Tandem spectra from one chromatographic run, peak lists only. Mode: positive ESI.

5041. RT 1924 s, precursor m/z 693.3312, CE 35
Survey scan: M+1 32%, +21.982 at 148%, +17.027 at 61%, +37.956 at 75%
mass	I
393.263	54
439.117	62
528.473	100
532.232	81
565.250	68
570.585	47
606.559	75
673.136	49
683.369	76
684.244	64

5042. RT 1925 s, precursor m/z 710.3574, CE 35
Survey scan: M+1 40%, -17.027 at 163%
mass	I
301.135	52
446.235	29
465.571	18
549.000	100
636.807	50
666.759	30
671.322	23
680.663	37
693.324	39
694.606	18

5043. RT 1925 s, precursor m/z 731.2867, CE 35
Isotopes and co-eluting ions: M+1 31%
mass	I
282.179	52
358.899	58
495.598	45
508.032	75
538.584	42
610.456	46
641.518	100
691.913	40
714.291	92
718.677	48

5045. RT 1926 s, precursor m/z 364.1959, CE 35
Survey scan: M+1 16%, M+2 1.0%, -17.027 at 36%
mass	I
139.074	26
167.013	83
168.113	36
185.043	83
186.117	23
202.187	13
203.025	19
319.367	13
329.134	19
347.261	100

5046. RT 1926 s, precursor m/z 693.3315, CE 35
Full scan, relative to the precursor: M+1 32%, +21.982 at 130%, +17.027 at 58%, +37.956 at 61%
mass	I
341.367	34
352.302	37
519.229	55
565.099	39
587.629	41
628.674	67
650.224	40
661.962	75
676.081	100
679.892	46

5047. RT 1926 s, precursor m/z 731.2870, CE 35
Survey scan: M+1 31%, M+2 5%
mass	I
375.198	28
547.860	56
581.221	47
586.151	31
599.555	62
616.284	33
709.578	44
713.423	28
714.339	100
723.118	86

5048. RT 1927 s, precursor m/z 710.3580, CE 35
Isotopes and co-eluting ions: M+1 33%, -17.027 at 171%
mass	I
301.287	60
445.243	31
516.942	37
549.257	99
623.174	28
646.077	38
647.393	73
649.486	57
693.242	100
694.401	40

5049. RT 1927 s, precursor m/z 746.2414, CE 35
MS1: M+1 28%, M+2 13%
mass	I
276.143	44
352.198	13
378.121	100
382.236	19
400.178	96
460.203	43
562.119	95
584.026	62
692.470	13
696.853	21

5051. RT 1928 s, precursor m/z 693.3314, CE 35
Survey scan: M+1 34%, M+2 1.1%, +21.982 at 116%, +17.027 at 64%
mass	I
436.309	64
537.053	60
555.669	41
587.000	99
627.042	43
631.724	72
661.979	86
676.443	86
679.881	100
682.371	37

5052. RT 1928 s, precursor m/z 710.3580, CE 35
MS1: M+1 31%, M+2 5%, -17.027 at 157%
mass	I
423.296	48
549.341	100
590.041	37
610.198	58
655.088	70
667.211	68
675.486	62
693.433	61
699.007	46
703.440	59

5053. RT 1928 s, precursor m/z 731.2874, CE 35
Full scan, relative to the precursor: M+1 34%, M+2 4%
mass	I
465.892	36
508.308	17
541.512	15
581.608	15
599.571	100
678.849	21
689.700	19
691.609	23
713.316	41
722.737	39

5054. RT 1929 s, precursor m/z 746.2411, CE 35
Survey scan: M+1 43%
mass	I
276.150	23
378.143	70
382.223	17
399.959	100
460.249	71
562.217	95
566.098	15
584.046	63
647.692	15
728.179	16

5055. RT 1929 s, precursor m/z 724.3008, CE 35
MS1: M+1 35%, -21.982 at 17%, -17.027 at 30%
mass	I
229.280	98
331.090	56
444.783	50
592.373	59
648.945	47
656.618	100
670.852	74
680.138	46
683.676	51
706.223	97

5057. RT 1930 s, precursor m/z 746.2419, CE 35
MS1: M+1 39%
mass	I
276.073	30
280.092	16
378.204	80
382.100	46
400.030	100
460.124	52
562.069	91
569.474	14
584.093	41
728.119	10

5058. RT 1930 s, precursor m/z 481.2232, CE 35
mass	I
248.178	8
333.171	4
377.301	45
378.391	20
395.180	100
396.143	35

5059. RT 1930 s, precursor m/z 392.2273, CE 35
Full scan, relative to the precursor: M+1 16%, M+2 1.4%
mass	I
140.167	13
167.072	32
168.081	37
231.162	81
245.168	34
246.103	23
347.036	17
349.150	100
375.082	48
383.983	20

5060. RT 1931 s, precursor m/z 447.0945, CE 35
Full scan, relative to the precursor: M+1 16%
mass	I
401.075	100
429.105	3

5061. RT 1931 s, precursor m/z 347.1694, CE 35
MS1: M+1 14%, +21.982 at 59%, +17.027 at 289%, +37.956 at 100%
mass	I
139.169	22
140.059	19
185.170	27
186.008	39
288.310	49
302.037	19
312.249	44
329.217	48
330.155	100
331.043	23

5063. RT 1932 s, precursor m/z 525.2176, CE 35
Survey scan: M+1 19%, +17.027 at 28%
mass	I
327.274	10
345.173	25
349.249	29
363.317	10
392.385	11
393.245	6
440.432	4
471.323	6
489.066	9
507.151	100

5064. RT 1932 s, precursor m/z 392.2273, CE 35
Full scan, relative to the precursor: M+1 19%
mass	I
167.069	55
168.125	70
231.128	94
245.022	23
246.119	27
335.404	21
347.323	28
348.654	53
349.331	100
375.109	63

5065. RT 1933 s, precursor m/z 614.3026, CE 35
mass	I
289.278	74
418.391	33
432.349	39
498.482	81
537.840	100
538.556	30
547.370	44
548.021	30
596.317	87
605.455	27

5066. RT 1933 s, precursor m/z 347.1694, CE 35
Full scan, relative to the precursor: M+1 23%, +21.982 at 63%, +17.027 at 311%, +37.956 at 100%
mass	I
139.170	18
185.068	24
186.066	29
243.268	14
288.138	43
305.098	14
312.270	41
329.182	67
330.177	100
339.100	21

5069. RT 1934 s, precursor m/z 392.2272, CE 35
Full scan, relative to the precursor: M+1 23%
mass	I
167.095	62
168.124	44
231.184	77
246.193	28
307.202	25
348.747	30
349.351	100
357.231	29
370.194	22
375.237	97

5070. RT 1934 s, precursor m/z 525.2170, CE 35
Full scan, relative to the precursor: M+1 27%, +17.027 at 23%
mass	I
327.133	8
345.122	47
349.051	54
363.209	12
391.179	6
393.297	12
471.274	9
489.270	15
506.686	12
507.323	100

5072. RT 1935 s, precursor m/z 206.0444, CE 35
mass	I
187.954	100

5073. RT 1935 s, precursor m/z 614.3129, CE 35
mass	I
287.119	57
288.165	84
289.206	74
290.166	37
498.407	45
537.687	100
565.029	28
576.199	28
595.881	52
596.512	85

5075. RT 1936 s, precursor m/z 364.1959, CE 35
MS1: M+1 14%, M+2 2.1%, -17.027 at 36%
mass	I
121.100	13
139.074	27
149.037	5
167.032	100
184.985	74
287.178	5
311.036	8
345.352	4
346.311	8
347.118	13

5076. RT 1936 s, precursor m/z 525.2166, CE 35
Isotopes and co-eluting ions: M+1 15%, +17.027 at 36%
mass	I
327.212	19
345.221	33
349.230	84
363.252	8
392.140	9
393.289	9
471.309	10
489.166	6
507.208	100
514.131	8

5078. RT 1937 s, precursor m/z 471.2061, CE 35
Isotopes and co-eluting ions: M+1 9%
mass	I
159.012	12
162.857	12
177.137	13
290.913	17
294.779	24
320.890	58
338.400	18
339.079	100
453.348	22
462.182	8

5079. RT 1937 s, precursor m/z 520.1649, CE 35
mass	I
147.085	36
162.976	22
165.045	22
309.025	92
320.264	39
321.041	100
323.040	44
339.007	92
484.931	81
502.547	58

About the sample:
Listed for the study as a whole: Petroselinum crispum, blank sample
MS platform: LTQ-FT (Thermo Fisher Scientific)
Run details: organism: Petroselinum crispum; tissue: shoot; cultivar: Paramount
Dataset: LC-MS analysis of parsley
Accession: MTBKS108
